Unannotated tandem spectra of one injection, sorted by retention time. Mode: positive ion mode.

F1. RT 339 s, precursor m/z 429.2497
133.087 : 0.055, 177.111 : 0.079, 195.124 : 0.187, 196.124 : 0.037, 199.172 : 0.045, 275.113 : 0.051, 349.294 : 1.000, 350.299 : 0.281, 351.302 : 0.041, 429.245 : 0.683

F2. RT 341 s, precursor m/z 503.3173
108.088 : 0.041, 163.076 : 0.043, 199.170 : 0.131, 201.171 : 0.053, 209.106 : 0.040, 214.130 : 0.048, 261.193 : 0.033, 349.292 : 0.045, 501.318 : 0.042, 503.317 : 1.000

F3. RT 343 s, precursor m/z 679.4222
185.130 : 0.183, 191.144 : 0.217, 233.093 : 0.180, 253.165 : 0.186, 257.212 : 0.235, 263.169 : 0.214, 327.160 : 0.164, 345.164 : 0.207, 558.239 : 0.183, 679.429 : 1.000

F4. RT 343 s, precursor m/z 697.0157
206.981 : 0.575, 217.002 : 1.000, 293.010 : 0.247, 296.967 : 0.244, 314.977 : 0.868, 390.984 : 0.484, 619.010 : 0.283, 621.007 : 0.417, 695.021 : 0.363, 697.010 : 0.578

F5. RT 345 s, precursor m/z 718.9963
286.959 : 0.374, 301.018 : 0.209, 380.977 : 0.162, 382.977 : 0.142, 456.988 : 0.217, 458.981 : 0.224, 640.991 : 0.178, 642.984 : 0.230, 717.005 : 0.588, 718.997 : 1.000

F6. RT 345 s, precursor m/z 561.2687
89.061 : 0.021, 133.087 : 0.034, 134.087 : 0.021, 177.112 : 0.049, 291.191 : 0.043, 294.204 : 0.040, 441.319 : 0.072, 481.370 : 0.258, 482.381 : 0.082, 561.266 : 1.000

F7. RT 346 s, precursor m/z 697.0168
217.002 : 1.000, 293.009 : 0.261, 314.982 : 0.247, 369.023 : 0.202, 445.021 : 0.189, 619.010 : 0.216, 621.008 : 0.227, 693.352 : 0.183, 694.353 : 0.441, 697.017 : 0.446

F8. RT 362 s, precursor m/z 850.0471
299.927 : 0.050, 348.984 : 0.039, 359.941 : 0.048, 431.948 : 0.054, 543.964 : 0.051, 655.975 : 0.039, 675.992 : 0.087, 808.002 : 1.000, 809.016 : 0.179, 850.051 : 0.453

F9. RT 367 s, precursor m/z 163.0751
105.032 : 0.423, 163.075 : 1.000

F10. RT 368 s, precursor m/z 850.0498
175.992 : 0.046, 248.918 : 0.037, 452.949 : 0.033, 543.955 : 0.038, 655.979 : 0.050, 675.979 : 0.172, 808.006 : 1.000, 809.009 : 0.098, 810.012 : 0.030, 850.049 : 0.218

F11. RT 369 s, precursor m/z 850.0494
245.938 : 0.050, 319.929 : 0.051, 328.977 : 0.054, 543.966 : 0.088, 563.957 : 0.045, 583.978 : 0.060, 675.984 : 0.166, 808.003 : 1.000, 809.001 : 0.243, 850.041 : 0.390

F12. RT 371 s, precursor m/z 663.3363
133.088 : 0.218, 281.249 : 0.111, 311.256 : 0.104, 323.150 : 0.104, 365.138 : 0.309, 366.145 : 0.187, 543.384 : 0.230, 583.441 : 0.491, 584.438 : 0.114, 663.332 : 1.000

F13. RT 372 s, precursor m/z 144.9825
121.967 : 0.950, 144.982 : 1.000

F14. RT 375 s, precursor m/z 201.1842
127.111 : 0.116, 163.146 : 0.116, 201.187 : 1.000

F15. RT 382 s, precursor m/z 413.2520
98.986 : 0.015, 104.072 : 0.046, 159.074 : 0.019, 173.136 : 0.013, 231.092 : 0.013, 334.301 : 0.015, 349.226 : 0.012, 387.246 : 0.013, 411.334 : 0.015, 413.249 : 1.000

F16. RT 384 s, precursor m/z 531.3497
117.093 : 0.235, 149.119 : 0.245, 155.102 : 0.307, 157.089 : 0.199, 193.131 : 0.216, 301.176 : 0.229, 331.219 : 0.239, 494.368 : 0.248, 529.348 : 0.438, 531.356 : 1.000

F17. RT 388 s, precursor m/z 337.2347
123.076 : 0.067, 173.133 : 0.070, 235.168 : 0.068, 248.129 : 0.064, 253.061 : 0.086, 275.200 : 0.101, 292.201 : 0.071, 335.215 : 0.060, 335.292 : 0.072, 337.233 : 1.000

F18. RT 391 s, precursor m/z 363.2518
90.060 : 0.135, 131.073 : 0.119, 155.076 : 0.180, 211.121 : 0.113, 248.257 : 0.107, 275.240 : 0.146, 321.241 : 0.133, 327.099 : 0.121, 361.230 : 0.209, 363.248 : 1.000

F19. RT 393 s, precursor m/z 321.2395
109.101 : 0.051, 135.080 : 0.071, 169.121 : 0.049, 211.024 : 0.043, 211.201 : 0.093, 285.245 : 0.121, 290.215 : 0.049, 305.251 : 0.084, 319.225 : 0.365, 321.238 : 1.000

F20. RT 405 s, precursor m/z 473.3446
89.058 : 0.051, 127.149 : 0.084, 131.073 : 0.054, 133.093 : 0.100, 195.122 : 0.402, 197.127 : 0.053, 391.344 : 1.000, 392.343 : 0.512, 471.236 : 0.886, 473.343 : 0.252

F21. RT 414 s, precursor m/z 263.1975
167.103 : 0.054, 189.157 : 0.197, 245.118 : 0.069, 263.201 : 1.000

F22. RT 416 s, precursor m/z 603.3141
133.087 : 0.008, 177.111 : 0.008, 239.091 : 0.010, 483.366 : 0.046, 484.382 : 0.013, 499.361 : 0.008, 523.358 : 0.015, 523.420 : 0.092, 524.427 : 0.026, 603.316 : 1.000

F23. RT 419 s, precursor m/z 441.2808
97.065 : 0.016, 151.109 : 0.011, 151.143 : 0.015, 165.165 : 0.013, 225.169 : 0.012, 361.329 : 0.017, 362.333 : 0.014, 383.270 : 0.011, 439.312 : 0.023, 441.284 : 1.000

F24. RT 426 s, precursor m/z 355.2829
95.085 : 0.029, 97.069 : 0.028, 161.130 : 0.027, 175.147 : 0.042, 245.225 : 0.171, 246.232 : 0.034, 263.235 : 0.235, 264.240 : 0.047, 353.264 : 0.155, 355.280 : 1.000

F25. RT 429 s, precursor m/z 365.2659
120.077 : 0.049, 133.107 : 0.041, 175.140 : 0.049, 308.156 : 0.049, 323.286 : 0.043, 325.205 : 0.036, 338.037 : 0.044, 353.075 : 0.069, 363.318 : 0.050, 365.264 : 1.000

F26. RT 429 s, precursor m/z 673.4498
133.085 : 0.007, 227.126 : 0.009, 333.222 : 0.005, 347.254 : 0.016, 348.254 : 0.005, 361.279 : 0.007, 419.226 : 0.018, 670.488 : 0.007, 671.452 : 0.006, 673.449 : 1.000

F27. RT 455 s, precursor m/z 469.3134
163.078 : 0.008, 231.081 : 0.017, 239.161 : 0.007, 351.256 : 0.008, 368.340 : 0.008, 399.771 : 0.008, 411.308 : 0.007, 432.101 : 0.008, 467.334 : 0.035, 469.311 : 1.000

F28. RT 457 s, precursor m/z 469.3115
127.109 : 0.040, 177.125 : 0.037, 243.163 : 0.030, 295.195 : 0.028, 299.223 : 0.031, 343.271 : 0.029, 411.319 : 0.030, 417.371 : 0.026, 467.326 : 0.164, 469.310 : 1.000

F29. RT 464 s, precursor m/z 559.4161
89.061 : 0.042, 117.091 : 0.070, 156.053 : 0.033, 174.076 : 0.033, 229.168 : 0.033, 283.179 : 0.033, 302.155 : 0.034, 411.348 : 0.042, 557.380 : 0.032, 559.423 : 1.000

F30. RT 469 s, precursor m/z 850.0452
248.920 : 0.059, 319.940 : 0.119, 451.956 : 0.127, 543.961 : 0.060, 675.988 : 0.129, 808.003 : 1.000, 808.998 : 0.150, 810.011 : 0.058, 847.586 : 0.050, 850.051 : 0.311

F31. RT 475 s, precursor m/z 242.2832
97.104 : 0.100, 107.089 : 0.083, 125.098 : 0.062, 143.108 : 0.063, 168.182 : 0.066, 197.188 : 0.075, 215.199 : 0.245, 223.207 : 0.058, 225.146 : 0.070, 242.286 : 1.000

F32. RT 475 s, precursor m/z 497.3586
323.180 : 0.077, 324.261 : 0.077, 381.274 : 0.492, 382.277 : 0.196, 396.294 : 0.131, 419.368 : 0.118, 423.288 : 0.081, 439.329 : 0.124, 495.389 : 0.093, 497.365 : 1.000

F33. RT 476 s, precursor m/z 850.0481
331.262 : 0.075, 543.280 : 0.157, 543.964 : 0.058, 583.984 : 0.077, 655.990 : 0.082, 675.977 : 0.143, 807.996 : 1.000, 809.004 : 0.182, 847.580 : 0.180, 850.049 : 0.451

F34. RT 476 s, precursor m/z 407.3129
107.085 : 0.094, 117.089 : 0.072, 139.077 : 0.084, 215.174 : 0.084, 317.206 : 0.077, 327.183 : 0.131, 365.201 : 0.090, 367.193 : 0.082, 377.319 : 0.082, 407.309 : 1.000

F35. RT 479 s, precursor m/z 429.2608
121.096 : 0.134, 161.125 : 0.140, 211.166 : 0.112, 253.198 : 0.108, 273.170 : 0.110, 394.345 : 0.097, 407.315 : 0.114, 409.387 : 0.134, 427.341 : 0.396, 429.256 : 1.000

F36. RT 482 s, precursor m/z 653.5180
101.096 : 0.241, 113.134 : 0.247, 117.090 : 0.940, 171.176 : 0.311, 229.217 : 1.000, 287.257 : 0.211, 311.290 : 0.321, 312.300 : 0.186, 651.459 : 0.300, 653.521 : 0.493

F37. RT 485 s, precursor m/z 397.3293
123.121 : 0.104, 137.132 : 0.057, 143.109 : 0.059, 175.014 : 0.195, 217.015 : 0.048, 237.218 : 0.062, 361.302 : 0.055, 379.324 : 0.185, 380.321 : 0.050, 397.326 : 1.000

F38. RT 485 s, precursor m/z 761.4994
184.068 : 0.032, 239.154 : 0.032, 321.183 : 0.035, 363.169 : 0.054, 365.159 : 0.041, 431.325 : 0.032, 466.269 : 0.033, 703.497 : 0.084, 759.526 : 0.062, 761.505 : 1.000

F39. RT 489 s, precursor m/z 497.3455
167.107 : 0.310, 176.111 : 0.314, 219.212 : 0.429, 267.133 : 0.410, 280.267 : 1.000, 349.272 : 0.319, 372.260 : 0.329, 494.450 : 0.410, 495.311 : 0.472, 495.386 : 0.381

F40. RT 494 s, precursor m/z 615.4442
89.059 : 0.048, 147.061 : 0.024, 221.138 : 0.045, 270.307 : 0.026, 361.043 : 0.024, 372.099 : 0.039, 373.090 : 0.031, 377.218 : 0.037, 613.437 : 0.053, 615.440 : 1.000

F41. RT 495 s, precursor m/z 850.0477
221.116 : 0.050, 265.175 : 0.055, 359.032 : 0.071, 383.217 : 0.054, 543.965 : 0.099, 675.970 : 0.061, 808.001 : 1.000, 809.023 : 0.098, 847.597 : 0.078, 850.048 : 0.317

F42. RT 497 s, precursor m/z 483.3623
94.073 : 0.094, 217.205 : 0.090, 230.155 : 0.107, 245.059 : 0.097, 255.230 : 0.119, 285.245 : 0.088, 467.384 : 0.096, 481.257 : 0.135, 481.361 : 1.000, 483.368 : 0.823

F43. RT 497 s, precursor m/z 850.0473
379.024 : 0.050, 381.967 : 0.061, 444.281 : 0.057, 635.966 : 0.055, 655.986 : 0.062, 675.979 : 0.103, 808.002 : 1.000, 809.013 : 0.236, 847.527 : 0.052, 847.570 : 0.118

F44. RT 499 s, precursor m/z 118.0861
116.971 : 0.194, 118.086 : 1.000, 118.369 : 0.049

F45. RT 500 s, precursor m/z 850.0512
83.086 : 0.061, 227.927 : 0.073, 235.145 : 0.076, 236.970 : 0.084, 515.962 : 0.089, 675.972 : 0.062, 807.999 : 1.000, 809.000 : 0.086, 847.584 : 0.131, 850.042 : 0.267

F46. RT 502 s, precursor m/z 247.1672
124.088 : 1.000, 148.082 : 0.172, 160.084 : 0.125, 165.112 : 0.106, 247.169 : 0.736

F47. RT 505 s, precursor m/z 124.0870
105.955 : 0.126, 124.086 : 1.000

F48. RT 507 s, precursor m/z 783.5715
145.124 : 0.032, 167.110 : 0.025, 301.140 : 0.039, 393.297 : 1.000, 394.297 : 0.191, 413.263 : 0.458, 414.268 : 0.141, 415.272 : 0.043, 780.584 : 0.022

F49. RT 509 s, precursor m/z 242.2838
121.099 : 0.045, 242.286 : 1.000

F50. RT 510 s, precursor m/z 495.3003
80.025 : 0.112, 161.134 : 0.136, 163.067 : 0.119, 169.157 : 0.106, 288.083 : 0.117, 293.221 : 0.104, 297.220 : 0.161, 396.382 : 0.106, 399.281 : 0.165, 495.304 : 1.000

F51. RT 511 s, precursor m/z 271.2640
150.128 : 0.164, 211.198 : 0.045, 243.230 : 0.130, 244.237 : 0.064, 246.991 : 0.119, 262.245 : 0.093, 271.260 : 1.000

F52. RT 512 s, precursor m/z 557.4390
99.079 : 0.037, 101.065 : 0.055, 133.104 : 0.041, 137.134 : 0.048, 239.138 : 0.036, 267.229 : 0.056, 284.288 : 0.037, 521.487 : 0.043, 555.383 : 0.076, 557.443 : 1.000

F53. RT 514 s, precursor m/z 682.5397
117.094 : 0.153, 169.198 : 0.075, 227.200 : 1.000, 228.206 : 0.116, 270.147 : 0.071, 679.458 : 0.099, 679.550 : 0.291, 680.446 : 0.120, 680.549 : 0.140, 682.542 : 0.919

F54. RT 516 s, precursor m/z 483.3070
109.094 : 0.089, 152.154 : 0.092, 191.182 : 0.145, 195.064 : 0.107, 197.114 : 0.093, 293.318 : 0.092, 299.233 : 0.082, 426.290 : 0.096, 481.269 : 0.085, 483.308 : 1.000

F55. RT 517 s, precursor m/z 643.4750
82.031 : 0.008, 87.044 : 0.008, 228.201 : 0.012, 281.249 : 0.009, 347.214 : 0.008, 427.363 : 0.008, 443.294 : 0.019, 640.516 : 0.012, 641.460 : 0.022, 643.475 : 1.000

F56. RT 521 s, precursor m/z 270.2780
213.081 : 0.263, 270.281 : 1.000

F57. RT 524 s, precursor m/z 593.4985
85.101 : 0.497, 117.090 : 0.354, 183.103 : 0.316, 227.201 : 0.669, 227.235 : 0.903, 285.279 : 1.000, 286.299 : 0.301, 310.318 : 0.368, 511.280 : 0.488, 533.443 : 0.494

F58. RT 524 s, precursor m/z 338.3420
86.059 : 0.055, 95.085 : 0.072, 110.106 : 0.069, 111.112 : 0.070, 153.134 : 0.078, 267.265 : 0.079, 307.267 : 0.047, 319.261 : 0.053, 336.328 : 0.064, 338.345 : 1.000

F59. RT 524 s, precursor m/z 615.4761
109.067 : 0.086, 115.114 : 0.110, 175.130 : 0.097, 209.112 : 0.070, 233.177 : 0.068, 277.148 : 0.067, 281.245 : 0.139, 613.332 : 0.073, 613.462 : 0.496, 615.481 : 1.000

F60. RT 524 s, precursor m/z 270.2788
83.082 : 0.100, 108.094 : 0.142, 176.118 : 0.122, 193.122 : 0.094, 233.225 : 0.147, 270.281 : 1.000

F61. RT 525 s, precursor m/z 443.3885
97.066 : 0.634, 135.117 : 0.381, 181.121 : 0.538, 191.142 : 0.467, 203.179 : 0.431, 267.157 : 0.391, 407.359 : 0.477, 441.280 : 0.492, 441.311 : 0.391, 443.394 : 1.000

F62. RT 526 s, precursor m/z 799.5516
143.108 : 0.036, 175.139 : 0.061, 176.142 : 0.041, 183.142 : 0.035, 193.087 : 0.037, 229.215 : 0.061, 235.148 : 0.042, 250.066 : 0.036, 796.609 : 0.036, 799.555 : 1.000

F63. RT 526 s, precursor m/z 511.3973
117.090 : 0.109, 133.079 : 0.044, 142.938 : 0.165, 147.116 : 0.046, 165.127 : 0.048, 238.253 : 0.039, 269.242 : 0.041, 492.438 : 0.038, 509.424 : 0.040, 511.395 : 1.000

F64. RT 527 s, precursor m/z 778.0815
117.090 : 0.270, 175.135 : 0.442, 233.177 : 0.252, 291.214 : 0.166, 309.286 : 0.161, 447.292 : 0.161, 449.956 : 0.148, 561.967 : 0.178, 693.988 : 1.000, 736.038 : 0.454

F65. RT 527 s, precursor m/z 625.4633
115.073 : 0.112, 117.094 : 0.165, 147.101 : 0.105, 233.172 : 0.181, 268.985 : 0.105, 291.215 : 0.128, 622.025 : 0.226, 622.517 : 0.096, 623.029 : 0.432, 625.462 : 1.000

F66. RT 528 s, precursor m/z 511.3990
142.939 : 0.198, 144.929 : 0.042, 155.106 : 0.045, 175.130 : 0.048, 177.111 : 0.042, 203.118 : 0.041, 233.177 : 0.070, 250.260 : 0.055, 333.168 : 0.039, 511.399 : 1.000

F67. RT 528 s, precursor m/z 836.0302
173.151 : 0.244, 175.132 : 0.163, 199.151 : 0.109, 221.124 : 0.149, 267.231 : 0.158, 497.339 : 0.115, 807.990 : 0.317, 808.997 : 0.116, 832.568 : 0.139, 836.031 : 1.000

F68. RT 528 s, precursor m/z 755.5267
101.095 : 0.068, 173.114 : 0.056, 201.165 : 0.060, 227.191 : 0.063, 699.439 : 0.056, 711.971 : 0.056, 752.612 : 0.073, 752.692 : 0.056, 753.606 : 0.102, 755.530 : 1.000

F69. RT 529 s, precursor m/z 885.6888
113.133 : 0.249, 117.091 : 0.450, 171.176 : 0.337, 229.217 : 1.000, 230.220 : 0.193, 233.176 : 0.203, 287.257 : 0.641, 305.268 : 0.165, 345.300 : 0.188, 885.699 : 0.189

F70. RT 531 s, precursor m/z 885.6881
113.132 : 0.377, 117.090 : 0.440, 171.174 : 0.365, 175.134 : 0.331, 229.217 : 1.000, 230.219 : 0.203, 287.258 : 0.583, 305.267 : 0.217, 345.297 : 0.211, 885.678 : 0.200

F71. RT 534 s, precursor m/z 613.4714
88.051 : 0.164, 115.111 : 0.254, 173.096 : 0.171, 173.153 : 0.416, 177.160 : 0.187, 241.970 : 0.162, 281.243 : 0.443, 465.347 : 0.162, 610.529 : 0.182, 613.467 : 1.000

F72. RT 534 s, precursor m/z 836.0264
117.091 : 0.243, 153.163 : 0.236, 171.136 : 0.436, 175.988 : 0.216, 199.165 : 0.226, 233.175 : 0.524, 241.141 : 0.229, 350.208 : 0.256, 807.988 : 0.380, 836.020 : 1.000

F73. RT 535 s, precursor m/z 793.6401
101.095 : 0.098, 117.092 : 0.380, 145.122 : 1.000, 175.133 : 0.433, 233.175 : 0.386, 234.177 : 0.119, 289.238 : 0.274, 295.260 : 0.106, 349.261 : 0.100, 407.305 : 0.096

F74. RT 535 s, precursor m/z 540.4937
109.103 : 0.340, 251.254 : 0.279, 280.275 : 0.153, 282.272 : 0.193, 296.244 : 0.151, 522.487 : 0.237, 523.489 : 0.162, 538.406 : 0.156, 538.442 : 0.191, 540.490 : 1.000

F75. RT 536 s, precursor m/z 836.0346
115.111 : 0.422, 173.157 : 0.609, 175.134 : 0.509, 233.175 : 0.361, 234.180 : 0.426, 404.355 : 0.287, 634.521 : 0.330, 675.960 : 0.304, 808.011 : 1.000, 836.032 : 0.991

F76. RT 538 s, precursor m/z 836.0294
87.044 : 0.180, 101.090 : 0.185, 173.149 : 0.269, 227.130 : 0.183, 227.200 : 0.203, 563.962 : 0.231, 675.980 : 0.235, 808.001 : 0.260, 808.984 : 0.251, 836.026 : 1.000

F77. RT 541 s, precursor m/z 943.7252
113.131 : 0.299, 117.090 : 0.278, 171.174 : 0.424, 175.132 : 0.229, 229.216 : 1.000, 230.218 : 0.202, 233.173 : 0.208, 287.257 : 0.493, 288.262 : 0.214, 345.301 : 0.277

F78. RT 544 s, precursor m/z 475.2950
98.031 : 0.108, 233.025 : 0.100, 251.046 : 1.000, 307.104 : 0.723, 363.171 : 0.967, 364.175 : 0.238, 365.189 : 0.097, 419.228 : 0.919, 420.244 : 0.302, 475.291 : 0.558

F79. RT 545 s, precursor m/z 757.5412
115.072 : 0.033, 129.090 : 0.035, 175.138 : 0.060, 219.167 : 0.046, 256.266 : 0.035, 275.055 : 0.034, 311.288 : 0.037, 313.310 : 0.040, 635.405 : 0.035, 757.541 : 1.000

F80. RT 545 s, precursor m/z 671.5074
99.078 : 0.255, 111.079 : 0.133, 175.132 : 0.202, 201.114 : 0.115, 225.044 : 0.117, 243.121 : 0.149, 299.255 : 0.117, 387.290 : 0.214, 483.324 : 0.135, 671.505 : 1.000

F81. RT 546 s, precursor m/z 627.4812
115.110 : 0.082, 117.091 : 0.052, 133.082 : 0.052, 173.152 : 0.078, 243.180 : 0.044, 255.232 : 0.103, 624.491 : 0.045, 624.530 : 0.039, 625.498 : 0.040, 627.480 : 1.000

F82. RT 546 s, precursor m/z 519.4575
97.100 : 0.255, 117.088 : 0.939, 141.166 : 0.291, 211.248 : 0.531, 249.182 : 0.235, 327.327 : 1.000, 335.294 : 0.311, 500.292 : 0.332, 504.469 : 0.459, 517.328 : 0.276

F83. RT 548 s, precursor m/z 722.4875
281.249 : 0.309, 327.077 : 0.317, 383.143 : 0.475, 439.203 : 0.513, 495.267 : 0.836, 551.327 : 0.410, 607.392 : 0.291, 608.389 : 0.201, 663.449 : 1.000, 664.462 : 0.427

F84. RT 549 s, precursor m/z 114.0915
113.096 : 0.199, 114.059 : 0.167, 114.092 : 1.000

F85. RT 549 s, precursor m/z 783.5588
85.101 : 0.032, 117.092 : 0.039, 124.087 : 0.172, 383.145 : 0.033, 439.208 : 0.032, 607.395 : 0.042, 663.452 : 0.175, 664.450 : 0.041, 781.606 : 0.035, 783.558 : 1.000

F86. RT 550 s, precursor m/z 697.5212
115.077 : 0.024, 117.092 : 0.032, 163.128 : 0.025, 175.132 : 0.032, 196.108 : 0.023, 227.098 : 0.024, 280.984 : 0.023, 281.253 : 0.024, 465.335 : 0.023, 697.522 : 1.000

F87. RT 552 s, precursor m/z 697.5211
117.087 : 0.109, 157.124 : 0.132, 167.103 : 0.134, 251.184 : 0.112, 281.260 : 0.123, 508.415 : 0.111, 694.566 : 0.128, 695.274 : 0.111, 695.525 : 0.189, 697.522 : 1.000

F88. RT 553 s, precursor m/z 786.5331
124.086 : 1.000, 327.072 : 0.200, 383.135 : 0.197, 439.209 : 0.197, 495.265 : 0.564, 496.266 : 0.207, 551.326 : 0.324, 607.384 : 0.400, 663.451 : 0.611, 664.438 : 0.318

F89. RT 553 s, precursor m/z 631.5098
98.103 : 0.067, 153.123 : 0.075, 175.133 : 0.075, 201.191 : 0.087, 219.210 : 0.138, 237.214 : 0.064, 253.214 : 0.141, 281.247 : 1.000, 282.249 : 0.128, 315.188 : 0.062

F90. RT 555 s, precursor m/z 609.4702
157.125 : 0.018, 175.129 : 0.019, 197.226 : 0.019, 232.180 : 0.021, 271.208 : 0.018, 279.263 : 0.019, 288.194 : 0.018, 327.255 : 0.021, 606.536 : 0.020, 609.469 : 1.000

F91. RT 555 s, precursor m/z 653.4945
111.081 : 0.228, 124.088 : 0.250, 159.081 : 0.207, 173.153 : 0.423, 269.249 : 0.204, 365.283 : 0.238, 419.244 : 0.321, 632.634 : 0.250, 651.481 : 0.698, 653.495 : 1.000

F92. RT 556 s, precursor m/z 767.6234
117.091 : 0.207, 169.193 : 0.146, 175.131 : 0.134, 227.236 : 0.748, 229.244 : 0.133, 285.279 : 1.000, 286.281 : 0.247, 343.322 : 0.428, 401.358 : 0.208, 765.547 : 0.177

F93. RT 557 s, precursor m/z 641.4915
111.075 : 0.083, 117.089 : 0.087, 171.102 : 0.081, 183.105 : 0.110, 195.176 : 0.070, 199.106 : 0.068, 207.143 : 0.098, 349.262 : 0.077, 639.554 : 0.099, 641.494 : 1.000

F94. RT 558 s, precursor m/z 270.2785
121.099 : 0.209, 197.117 : 0.137, 229.204 : 0.248, 235.138 : 0.162, 253.109 : 0.184, 253.145 : 0.231, 270.276 : 1.000

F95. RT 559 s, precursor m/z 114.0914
114.051 : 0.100, 114.092 : 1.000

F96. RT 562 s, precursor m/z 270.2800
101.069 : 1.000

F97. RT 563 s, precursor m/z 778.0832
87.047 : 0.171, 227.203 : 0.098, 236.957 : 0.115, 267.230 : 0.121, 283.263 : 0.235, 327.994 : 0.122, 561.967 : 0.089, 693.991 : 1.000, 736.045 : 0.242, 778.082 : 0.257

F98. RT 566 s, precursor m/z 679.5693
115.113 : 0.429, 117.091 : 0.710, 173.156 : 0.524, 175.134 : 0.833, 233.173 : 0.451, 255.267 : 0.718, 256.270 : 0.325, 313.310 : 1.000, 372.351 : 0.330, 677.406 : 0.315

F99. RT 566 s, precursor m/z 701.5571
115.073 : 0.040, 125.055 : 0.028, 135.117 : 0.026, 158.128 : 0.026, 273.152 : 0.026, 331.201 : 0.030, 349.259 : 0.026, 385.289 : 0.034, 699.538 : 0.161, 701.550 : 1.000

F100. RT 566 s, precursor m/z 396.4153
144.139 : 0.083, 193.124 : 0.067, 257.270 : 0.064, 299.161 : 0.095, 299.199 : 0.067, 396.420 : 1.000

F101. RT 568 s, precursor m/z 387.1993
149.133 : 0.082, 167.108 : 0.150, 309.195 : 0.092, 327.001 : 0.087, 331.205 : 0.143, 349.273 : 0.101, 369.204 : 0.110, 371.229 : 0.115, 385.252 : 0.216, 387.197 : 1.000

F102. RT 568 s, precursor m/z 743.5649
217.160 : 0.071, 271.189 : 0.065, 275.231 : 0.071, 281.249 : 0.069, 299.061 : 0.114, 349.245 : 0.075, 465.343 : 0.068, 740.596 : 0.204, 741.558 : 0.137, 743.570 : 1.000

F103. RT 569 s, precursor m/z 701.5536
115.075 : 0.034, 117.087 : 0.044, 135.105 : 0.031, 233.179 : 0.094, 245.227 : 0.033, 499.366 : 0.038, 698.998 : 0.036, 699.536 : 1.000, 699.673 : 0.036, 701.556 : 0.877

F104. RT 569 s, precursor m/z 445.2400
119.083 : 0.167, 183.125 : 0.205, 221.109 : 0.123, 307.199 : 0.136, 324.987 : 0.174, 349.162 : 0.198, 365.243 : 0.150, 443.324 : 0.341, 443.431 : 0.304, 445.238 : 1.000

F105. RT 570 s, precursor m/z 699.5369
220.206 : 0.027, 256.241 : 0.041, 281.252 : 0.024, 295.284 : 0.024, 300.229 : 0.028, 319.268 : 0.023, 696.610 : 0.029, 697.546 : 0.022, 697.603 : 0.030, 699.535 : 1.000

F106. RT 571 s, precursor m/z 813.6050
125.099 : 0.077, 218.152 : 0.073, 299.059 : 0.190, 355.066 : 0.258, 356.077 : 0.073, 374.089 : 0.095, 407.309 : 0.093, 810.652 : 0.132, 811.585 : 0.290, 813.602 : 1.000

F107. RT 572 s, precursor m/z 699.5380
117.091 : 0.037, 171.137 : 0.037, 222.139 : 0.045, 246.143 : 0.037, 271.228 : 0.049, 283.175 : 0.038, 534.419 : 0.039, 641.375 : 0.044, 697.538 : 0.109, 699.533 : 1.000

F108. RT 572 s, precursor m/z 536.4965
252.267 : 0.269, 264.268 : 0.924, 265.275 : 0.233, 272.267 : 0.176, 282.277 : 0.527, 283.294 : 0.161, 318.795 : 0.262, 489.815 : 0.172, 518.490 : 1.000, 536.500 : 0.405

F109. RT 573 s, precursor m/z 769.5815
117.089 : 0.052, 157.127 : 0.036, 233.175 : 0.050, 234.178 : 0.034, 249.185 : 0.034, 565.451 : 0.031, 766.637 : 0.054, 767.560 : 0.118, 767.623 : 0.049, 769.579 : 1.000

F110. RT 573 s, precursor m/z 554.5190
119.085 : 0.151, 193.198 : 0.167, 194.197 : 0.141, 236.228 : 0.124, 252.265 : 0.318, 264.270 : 0.953, 265.277 : 0.395, 282.277 : 0.374, 536.504 : 1.000, 537.513 : 0.428

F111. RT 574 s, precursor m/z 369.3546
98.922 : 0.833, 123.079 : 0.698, 124.086 : 0.781, 161.130 : 1.000, 165.059 : 0.625, 217.195 : 0.687, 255.143 : 0.542, 266.997 : 0.562, 273.259 : 0.739, 367.228 : 0.562

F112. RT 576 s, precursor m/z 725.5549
236.168 : 0.026, 307.259 : 0.035, 309.283 : 0.062, 663.449 : 0.040, 665.471 : 0.031, 705.582 : 0.025, 721.594 : 0.028, 722.540 : 0.026, 723.540 : 0.037, 725.553 : 1.000

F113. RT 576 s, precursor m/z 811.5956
117.089 : 0.030, 173.149 : 0.032, 175.132 : 0.033, 355.081 : 0.031, 593.360 : 0.029, 629.414 : 0.029, 730.000 : 0.028, 808.637 : 0.042, 809.651 : 0.110, 811.596 : 1.000

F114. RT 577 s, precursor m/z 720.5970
101.096 : 0.146, 175.140 : 0.264, 233.171 : 0.124, 253.211 : 0.426, 281.245 : 0.880, 282.245 : 0.137, 295.263 : 0.166, 309.278 : 0.757, 381.239 : 0.126, 720.599 : 1.000

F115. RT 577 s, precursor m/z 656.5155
87.044 : 0.340, 117.091 : 0.602, 145.087 : 0.275, 191.177 : 0.266, 253.219 : 0.385, 295.270 : 0.299, 297.303 : 0.266, 309.273 : 1.000, 654.500 : 0.246, 656.510 : 0.418

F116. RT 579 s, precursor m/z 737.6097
117.091 : 0.350, 197.229 : 0.256, 198.228 : 0.164, 233.172 : 0.288, 241.218 : 0.362, 255.270 : 0.796, 313.310 : 1.000, 314.315 : 0.203, 371.354 : 0.343, 735.443 : 0.247

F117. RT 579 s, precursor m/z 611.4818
175.140 : 0.048, 205.188 : 0.049, 267.224 : 0.074, 284.279 : 0.052, 326.302 : 0.123, 339.281 : 0.063, 354.339 : 0.086, 595.478 : 0.056, 608.543 : 0.053, 611.483 : 1.000

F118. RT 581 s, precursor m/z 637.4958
177.091 : 0.020, 181.123 : 0.021, 221.225 : 0.027, 249.226 : 0.022, 310.284 : 0.026, 311.221 : 0.026, 349.261 : 0.028, 506.401 : 0.025, 616.579 : 0.037, 637.502 : 1.000

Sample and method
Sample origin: Homo sapiens
MS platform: maXis
Preparation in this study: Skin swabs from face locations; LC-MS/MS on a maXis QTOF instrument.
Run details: material: facial skin swab; time: day 14, 0 hours after use; treatment: Colgate facial cleanser
Title: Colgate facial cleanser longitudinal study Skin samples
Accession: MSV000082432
